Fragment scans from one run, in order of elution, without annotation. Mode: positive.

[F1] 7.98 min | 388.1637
97.060:33
119.087:35
132.023:30
133.101:31
137.128:34
147.117:72
149.019:34
152.821:35
161.131:33
161.965:42
179.971:31
205.054:32
214.916:38
261.020:40
261.142:55
285.169:31
297.293:38
309.917:30
321.205:33
323.773:36
330.327:33
341.181:100
342.183:61
345.202:34
347.784:34
363.181:36
374.857:36
386.391:61

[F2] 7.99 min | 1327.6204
421.233:16
540.204:17
603.148:13
635.868:13
657.485:13
659.281:11
661.628:14
671.399:17
678.960:12
686.751:17
688.352:13
689.120:13
691.311:100
691.544:14
692.307:73
692.394:17
692.669:12
693.313:14
693.617:12
694.618:11
695.441:15
707.431:15
768.575:15
811.486:12
1070.839:12
1119.950:14
1179.666:14
1236.481:18

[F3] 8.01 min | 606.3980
95.081:24
138.055:26
144.076:30
162.074:24
184.074:27
188.152:31
197.017:25
207.212:25
259.210:29
271.204:25
276.153:26
278.216:28
300.232:25
314.197:24
315.831:28
322.226:26
344.258:31
389.770:24
460.782:26
510.803:25
550.272:26
575.298:26
603.226:25
603.458:65
604.397:36
604.454:31
604.502:42
606.391:100

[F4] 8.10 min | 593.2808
100.107:8
119.046:7
122.025:7
131.083:10
191.137:7
219.179:8
237.157:7
270.239:7
275.175:8
281.140:7
301.198:8
312.320:11
313.205:32
331.221:23
332.204:10
341.327:8
437.324:8
444.325:8
444.823:9
506.264:7
533.247:10
548.460:7
590.364:8
590.513:9
591.264:9
591.374:19
591.512:12
593.275:100

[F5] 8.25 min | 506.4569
54.045:6
102.870:7
123.042:6
180.991:6
200.077:7
200.200:69
201.204:12
210.264:7
223.055:9
228.231:100
229.233:15
237.110:6
240.134:7
243.062:7
254.172:7
256.255:6
257.283:6
267.116:6
279.258:6
296.295:7
297.126:7
324.232:6
356.653:6
407.223:7
416.247:6
443.360:6
483.229:7
506.455:43

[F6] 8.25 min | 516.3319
91.054:29
149.061:28
159.064:23
162.094:21
165.050:22
221.130:26
225.063:24
230.120:23
239.195:23
245.159:26
248.123:48
256.228:21
257.266:34
266.134:34
279.039:22
281.760:22
284.297:25
285.299:23
309.672:21
345.189:29
365.325:21
396.221:24
401.242:34
404.206:54
411.166:22
427.786:22
457.374:24
516.330:100

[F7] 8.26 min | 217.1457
75.101:37
95.085:60
98.974:46
131.003:100
149.010:26
156.969:26
173.118:54
209.043:34
212.917:43
215.120:33

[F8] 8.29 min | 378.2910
77.930:22
97.097:34
111.117:33
112.029:100
113.028:20
131.002:33
149.013:25
167.025:24
179.102:18
199.133:18
216.098:18
217.150:41
223.048:67
223.149:18
232.178:20
245.157:66
264.130:20
296.723:21
323.226:39
341.235:49
341.302:37
342.309:18
357.239:18
358.402:20
359.246:40
363.238:18
363.303:25
378.286:68

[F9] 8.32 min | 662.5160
137.094:11
151.146:11
184.066:9
185.079:9
226.130:10
237.154:10
254.250:9
265.152:9
265.207:13
276.272:10
279.268:9
293.272:15
295.184:10
297.241:28
305.168:10
306.278:9
328.194:9
359.246:12
360.249:10
362.171:16
378.289:11
380.260:11
381.294:100
382.294:24
389.240:10
521.491:48
522.497:33
606.333:10

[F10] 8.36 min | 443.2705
87.933:16
116.094:11
125.906:14
143.082:13
144.068:12
146.114:13
149.130:21
177.004:12
184.084:11
187.157:11
207.118:12
211.972:11
231.963:12
246.969:13
255.811:14
261.157:12
282.284:11
323.223:54
324.226:25
341.234:100
342.238:18
344.889:13
349.035:16
349.157:13
359.243:97
360.251:14
377.272:12
407.323:13

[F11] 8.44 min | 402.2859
109.102:87
111.043:63
121.066:85
161.133:67
183.117:72
184.077:87
185.130:67
218.144:83
223.963:85
239.143:63
250.155:97
257.232:72
274.158:90
285.250:77
297.166:73
302.168:93
311.284:73
312.299:100
327.855:63
331.220:67
332.293:77
339.228:83
341.300:68
356.386:72
365.307:67
393.269:63
395.287:87
399.299:83

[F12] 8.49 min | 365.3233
95.089:35
99.075:26
109.102:33
123.110:43
128.065:31
128.157:26
129.075:32
136.078:31
142.076:44
149.023:100
157.101:91
157.134:43
158.105:31
159.082:35
159.114:86
171.106:30
172.117:31
182.109:31
183.111:36
184.069:30
193.194:29
239.133:28
242.222:29
265.220:34
288.358:40
293.297:30
306.206:36
343.159:34

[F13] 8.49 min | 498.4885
111.118:15
124.121:20
150.064:19
214.218:30
217.988:20
226.948:29
228.231:35
242.246:100
255.237:15
256.256:27
261.987:18
269.244:45
271.276:16
283.266:32
284.266:20
297.274:31
306.105:18
311.292:66
312.288:17
355.218:15
400.233:17
421.322:15
434.318:19
437.262:19
439.390:18
441.209:16
496.305:16
498.484:43

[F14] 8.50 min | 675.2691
81.969:15
119.081:11
180.986:11
184.071:72
194.998:12
196.071:11
221.109:12
274.270:21
291.233:12
301.294:12
322.193:14
325.328:11
365.257:12
365.329:11
383.326:12
388.189:10
389.224:11
407.144:25
408.149:11
422.225:14
447.827:10
519.714:11
525.407:10
671.461:12
672.435:13
672.476:11
673.493:13
675.264:100

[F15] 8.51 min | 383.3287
105.069:28
125.002:43
131.082:29
157.102:100
159.118:66
161.128:37
170.111:36
173.132:45
175.114:28
183.114:30
184.071:96
184.114:27
185.143:25
192.959:25
198.135:41
200.150:24
211.148:75
213.161:48
225.159:41
226.166:33
239.179:30
243.096:25
253.193:49
257.197:27
282.241:27
282.276:28
284.289:32
381.432:33

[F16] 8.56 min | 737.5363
109.100:6
131.085:14
134.106:5
149.131:7
159.117:10
166.135:6
168.099:6
171.117:8
184.072:100
185.073:12
211.144:5
280.298:10
293.282:9
294.299:5
359.255:40
360.263:19
377.268:8
378.270:14
385.294:5
461.341:5
596.506:7
597.531:11
598.532:6
653.446:5
733.528:9
734.508:7
735.504:8
735.562:6

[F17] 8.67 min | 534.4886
215.923:4
228.232:13
249.190:3
256.263:100
257.267:14
258.219:3
346.991:4
531.429:5
532.387:4
534.485:40

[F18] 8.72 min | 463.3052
100.925:10
142.956:12
163.053:10
223.068:16
225.236:6
258.046:11
275.109:2
280.156:8
322.862:9
339.107:5
351.180:31
353.206:9
356.060:15
379.326:3
403.220:9
407.253:11
451.336:6
461.222:14
461.491:8
463.301:100

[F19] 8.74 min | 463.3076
123.055:30
136.928:34
175.150:27
310.246:27
313.210:25
320.258:20
337.198:24
351.183:38
351.850:15
352.180:17
353.193:53
353.224:26
363.173:18
366.672:21
375.230:28
423.805:8
432.368:25
438.103:27
443.355:37
445.456:15
461.316:28
461.376:13
461.478:27
463.305:100

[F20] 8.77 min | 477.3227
80.996:13
97.096:17
120.966:13
153.057:37
154.059:15
162.938:12
219.138:11
220.131:13
234.156:13
240.924:21
251.125:11
253.065:15
290.043:11
305.181:14
305.219:19
323.223:9
341.176:15
346.921:20
365.199:29
366.201:22
367.202:11
430.848:11
442.213:10
475.285:14
475.322:11
475.457:11
475.491:10
477.317:100

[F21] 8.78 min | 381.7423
46.057:24
96.089:17
105.069:23
118.078:19
140.954:18
151.148:20
179.979:20
184.074:31
224.107:16
235.128:15
240.122:22
244.186:14
266.284:18
278.193:23
282.276:15
286.164:15
296.217:16
324.210:17
336.169:14
337.250:17
341.234:34
342.776:20
343.198:100
344.196:20
347.187:18
361.204:25
362.207:16
379.186:18

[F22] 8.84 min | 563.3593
96.054:8
133.069:10
159.120:9
163.866:8
170.104:9
175.145:11
179.070:29
197.080:64
198.082:15
220.945:8
227.949:10
236.124:17
239.088:38
279.078:11
288.914:10
391.209:9
448.264:12
451.224:24
500.371:18
501.374:12
503.336:20
504.335:19
506.357:12
532.356:11
532.814:8
560.394:45
561.393:47
563.354:100

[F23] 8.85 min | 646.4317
150.128:7
175.105:7
218.929:8
234.146:11
262.171:7
280.152:8
283.119:13
302.296:9
308.903:8
323.229:8
341.239:11
345.318:9
348.303:9
359.242:14
426.286:7
472.269:7
474.286:7
532.280:7
535.140:7
538.507:8
582.745:8
586.406:14
605.400:28
605.461:8
606.389:18
644.411:46
644.582:67
646.430:100

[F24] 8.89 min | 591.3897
132.904:25
135.114:29
136.059:32
139.096:39
159.115:30
163.126:36
177.106:27
192.909:31
233.158:25
235.133:29
247.951:27
286.275:28
286.302:32
288.923:27
312.246:28
334.257:26
342.202:25
360.291:30
390.863:39
413.258:28
419.300:30
435.189:26
479.267:48
487.216:25
488.332:32
531.814:33
588.289:30
591.385:100

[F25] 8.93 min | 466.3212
111.123:7
115.076:4
193.112:4
210.109:4
211.093:6
235.146:5
264.195:3
279.113:3
345.178:5
357.123:5
359.254:4
400.967:4
404.351:4
404.395:6
410.308:3
425.252:4
427.252:3
434.759:5
436.453:6
438.066:5
439.929:4
463.348:4
463.387:4
464.284:5
464.318:4
464.407:7
464.754:5
466.319:100

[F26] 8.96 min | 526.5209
182.200:6
193.078:4
205.173:4
224.238:5
240.227:4
242.246:7
243.251:4
251.175:5
256.263:50
257.269:8
258.266:7
270.280:11
271.282:11
273.847:5
274.270:4
277.281:5
283.262:100
284.266:20
297.279:26
302.954:5
311.294:21
313.300:4
372.341:4
413.267:10
482.373:4
510.507:5
524.474:5
526.521:38

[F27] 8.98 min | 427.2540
158.964:20
179.000:80
180.979:100
181.980:25
194.998:87
195.998:29
196.972:28
197.014:59
198.985:33
210.989:44
213.003:41
214.986:58
215.013:19
216.984:19
217.019:21
227.103:24
228.999:73
229.027:29
230.983:28
247.062:29
249.062:26
261.062:19
263.056:35
265.072:48
279.087:21
280.091:27
345.169:26
427.252:35

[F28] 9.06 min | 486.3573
162.946:7
184.201:7
209.078:7
233.148:6
234.046:7
244.094:7
260.288:9
262.107:13
267.174:8
288.315:7
300.108:9
305.208:11
331.203:6
361.322:7
372.278:6
374.228:36
374.280:12
375.231:20
375.261:8
376.229:8
379.915:7
391.286:8
401.839:6
464.762:8
473.208:7
481.242:6
484.472:7
486.356:100

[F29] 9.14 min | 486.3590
137.110:4
167.067:3
188.024:4
193.081:4
201.201:5
216.930:4
222.113:4
229.070:3
233.146:4
244.093:4
245.094:4
262.105:13
263.109:4
284.266:4
296.306:4
347.210:4
374.033:4
374.227:62
374.285:7
375.233:13
376.242:5
389.696:4
401.277:4
447.329:4
450.272:4
467.428:4
484.730:4
486.355:100

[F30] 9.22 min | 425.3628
99.031:5
144.984:15
147.114:15
152.143:13
185.141:17
189.001:15
213.170:12
224.911:11
238.952:20
273.264:11
274.944:20
280.706:12
288.926:12
289.921:15
295.160:23
297.345:15
299.350:15
311.301:9
311.361:14
329.257:14
329.315:9
342.986:11
369.351:11
380.267:8
411.210:12
422.266:5
423.313:11
425.360:100

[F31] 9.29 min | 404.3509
123.040:17
123.077:7
134.996:46
145.099:25
150.028:30
165.132:30
175.113:27
182.037:21
184.072:100
184.095:30
201.010:25
202.872:25
241.168:19
276.328:36
281.149:13
283.268:19
284.266:23
300.191:20
337.918:24
340.354:27
360.227:19
391.237:23
394.418:22
402.298:21
402.462:75

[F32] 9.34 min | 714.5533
135.124:11
145.102:13
159.112:12
184.073:100
185.073:17
219.209:13
229.155:14
233.225:11
241.189:11
243.211:14
262.255:19
266.264:15
297.282:12
302.310:10
339.287:15
339.324:13
388.203:15
389.197:10
436.169:11
518.500:12
538.536:13
549.355:12
573.482:11
573.548:12
647.421:14
649.417:11
668.599:11
696.591:13

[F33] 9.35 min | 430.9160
90.977:68
139.148:28
158.966:100
159.032:42
159.959:32
184.895:25
226.954:33
233.128:22
283.275:43
303.179:27
304.847:12
309.277:28
311.295:21
325.060:14
330.892:16
344.325:38
368.229:24
387.180:32
404.239:25
423.249:29
429.219:39
429.277:24

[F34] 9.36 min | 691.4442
77.106:23
96.091:20
115.087:19
135.114:19
148.081:17
164.017:21
184.072:35
216.915:20
226.950:28
235.000:20
251.088:37
269.073:21
279.265:25
286.010:20
319.252:18
325.163:33
328.162:19
359.253:22
397.335:32
461.295:20
465.238:19
543.348:18
622.402:21
626.495:18
648.417:29
653.452:27
688.540:25
691.437:100

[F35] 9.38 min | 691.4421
104.117:11
120.959:10
131.087:10
146.002:8
164.007:12
184.072:18
185.072:8
198.138:8
201.134:9
209.190:9
226.956:9
247.238:8
251.096:30
333.196:8
334.174:8
375.307:9
381.339:10
439.286:8
446.326:8
452.715:8
550.571:8
555.459:8
631.406:13
654.475:12
688.471:12
689.484:15
689.615:8
691.438:100

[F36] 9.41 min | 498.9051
90.973:14
123.115:17
158.962:100
185.049:20
193.084:18
195.098:18
195.131:20
212.234:18
219.179:19
226.952:27
247.163:22
258.279:11
275.106:16
283.258:13
289.105:12
310.909:19
325.250:16
359.257:13
398.262:17
432.373:17
441.306:13
459.409:16
463.382:18
467.708:15
478.506:13
496.399:16
496.519:13
497.242:15

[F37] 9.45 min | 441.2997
111.077:23
151.075:28
151.112:26
151.148:21
171.031:22
171.094:21
181.978:23
185.044:34
188.138:16
205.159:15
207.124:32
209.118:24
210.969:26
214.129:7
225.120:19
244.767:26
251.144:30
311.299:21
315.158:34
317.162:36
371.154:31
391.205:25
399.240:25
409.966:28
417.320:20
431.852:7
438.503:24
441.296:100

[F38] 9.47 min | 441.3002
104.109:38
158.100:20
171.003:21
176.844:26
181.123:24
184.076:21
188.837:35
201.984:31
241.913:17
315.157:28
341.165:20
361.186:24
371.177:15
438.790:28
439.357:22
441.297:100

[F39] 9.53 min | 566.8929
119.122:14
134.104:16
145.095:17
149.089:15
155.114:16
158.812:14
158.962:14
174.133:14
183.104:14
183.118:15
200.190:15
225.099:14
226.951:100
227.960:14
228.956:15
253.115:14
282.305:15
284.294:14
297.118:15
338.340:31
339.346:14
366.910:18
441.315:14
532.366:16
539.974:14
550.302:15
564.379:14
565.360:33

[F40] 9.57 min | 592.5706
153.066:14
164.919:14
173.082:18
218.141:15
221.127:16
226.974:12
239.928:15
255.976:15
277.188:13
283.263:84
284.260:20
288.970:14
289.284:12
295.279:14
306.216:12
336.323:100
337.325:34
338.341:17
344.236:12
385.088:12
389.338:13
439.252:12
442.259:12
479.281:14
589.419:17
589.490:15
589.552:12
590.925:17

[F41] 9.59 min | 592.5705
109.065:13
138.860:15
153.057:12
213.085:12
217.082:12
226.945:12
248.221:12
251.181:12
279.122:12
283.260:92
284.266:12
287.194:11
289.274:12
310.309:11
336.325:100
336.361:11
337.202:11
337.330:24
400.822:11
409.244:14
447.377:12
491.378:11
529.445:11
562.366:12
589.397:15
590.382:13
590.556:11
592.564:92

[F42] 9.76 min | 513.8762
117.056:50
158.964:23
226.950:25
228.228:27
235.048:37
242.919:32
243.944:36
269.265:26
283.256:43
376.893:42
389.350:32
422.867:20
441.373:23
454.438:23
455.325:21
494.266:20
510.558:28
511.252:29
511.358:27
511.563:35
511.625:22
513.872:100

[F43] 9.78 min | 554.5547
64.989:6
95.089:9
171.112:6
175.152:6
216.922:6
232.791:6
256.258:12
257.268:6
270.277:22
271.280:8
273.048:6
283.262:32
283.321:8
284.292:33
297.277:23
298.281:10
298.320:6
311.293:69
312.298:21
325.306:7
335.265:5
458.373:6
474.381:6
516.435:5
551.631:8
552.360:6
552.645:10
554.552:100

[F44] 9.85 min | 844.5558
146.983:6
165.014:6
184.071:28
209.132:7
211.113:7
221.142:7
269.184:8
337.228:9
550.562:9
559.397:9
659.619:6
700.481:7
734.523:7
754.549:7
775.500:7
776.088:7
776.564:100
777.564:58
777.681:8
778.573:8
779.570:9
782.497:8
785.589:8
787.615:7
798.554:11
840.455:6
841.522:7
841.647:10

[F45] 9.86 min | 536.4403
105.072:14
115.061:16
139.919:15
145.101:19
157.102:17
185.131:17
194.113:16
197.133:16
200.950:14
203.186:15
223.143:15
228.177:14
239.180:17
252.264:15
255.821:15
256.264:100
267.210:18
283.263:45
283.322:14
284.290:45
303.217:16
307.245:18
311.293:81
311.330:19
363.314:18
423.267:24
506.525:17
533.380:20

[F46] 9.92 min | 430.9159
53.933:25
99.914:21
119.079:24
121.102:25
129.071:26
133.101:20
148.902:18
149.102:23
158.962:100
160.982:21
163.109:24
165.091:76
166.097:19
175.108:19
177.092:36
191.105:24
205.127:22
207.204:30
215.155:23
219.138:18
226.947:42
261.223:18
298.344:24
371.308:19
414.339:18
428.350:18
429.186:18
429.285:19

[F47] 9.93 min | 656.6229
123.040:9
176.152:8
209.130:8
217.150:7
245.073:9
251.176:10
280.164:10
283.258:8
311.293:16
330.172:9
342.269:8
351.168:9
357.285:7
376.160:8
382.377:8
399.216:8
401.375:9
494.479:9
517.351:7
519.271:8
529.469:8
531.508:8
550.553:9
574.288:8
597.389:8
654.588:9
654.659:8
656.618:100

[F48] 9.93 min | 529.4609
117.055:19
157.107:14
158.962:13
159.067:19
177.114:16
184.071:17
189.058:13
219.100:15
219.135:21
277.169:15
307.196:16
312.268:15
320.219:23
334.276:21
345.274:20
389.838:20
399.252:14
419.277:16
447.390:18
472.500:14
473.157:16
479.307:16
501.380:14
526.549:17
527.010:14
527.211:19
527.428:20
529.458:100

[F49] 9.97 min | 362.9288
90.979:47
123.895:12
158.964:100
165.053:18
196.097:30
226.955:49
227.106:25
244.811:16
245.085:20
301.299:7
303.190:36
307.217:31
317.244:23
360.363:48
361.235:54

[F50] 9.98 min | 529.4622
102.043:27
105.002:18
140.145:26
181.102:18
191.157:17
195.110:20
199.153:17
209.127:24
216.923:28
219.177:20
233.080:18
241.274:20
247.093:18
255.090:22
265.104:25
314.885:18
342.262:35
364.282:21
390.341:18
432.365:22
473.358:24
507.859:18
513.378:18
514.396:28
526.553:19
527.401:29
527.873:20
529.458:100

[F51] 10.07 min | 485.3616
90.117:100
137.054:78
142.125:100
161.020:100
175.071:70
189.056:100
191.060:86
199.088:88
213.005:84
216.918:62
226.946:92
230.237:78
257.188:82
308.952:88
322.308:70
358.244:80
370.300:90
379.330:60
381.172:68
387.313:84
401.230:92
411.247:74
415.258:74
427.264:90
431.344:50
445.679:52
452.355:84
454.342:90

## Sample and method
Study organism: Bryozoan and Tunicates
Mass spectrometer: maXis
Study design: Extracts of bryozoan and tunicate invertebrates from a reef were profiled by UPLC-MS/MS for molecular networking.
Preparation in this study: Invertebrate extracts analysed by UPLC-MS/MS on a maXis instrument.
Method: UPLC-MS/MS, maXis
Material: invertebrate extract (bryozoan or tunicate)
Title: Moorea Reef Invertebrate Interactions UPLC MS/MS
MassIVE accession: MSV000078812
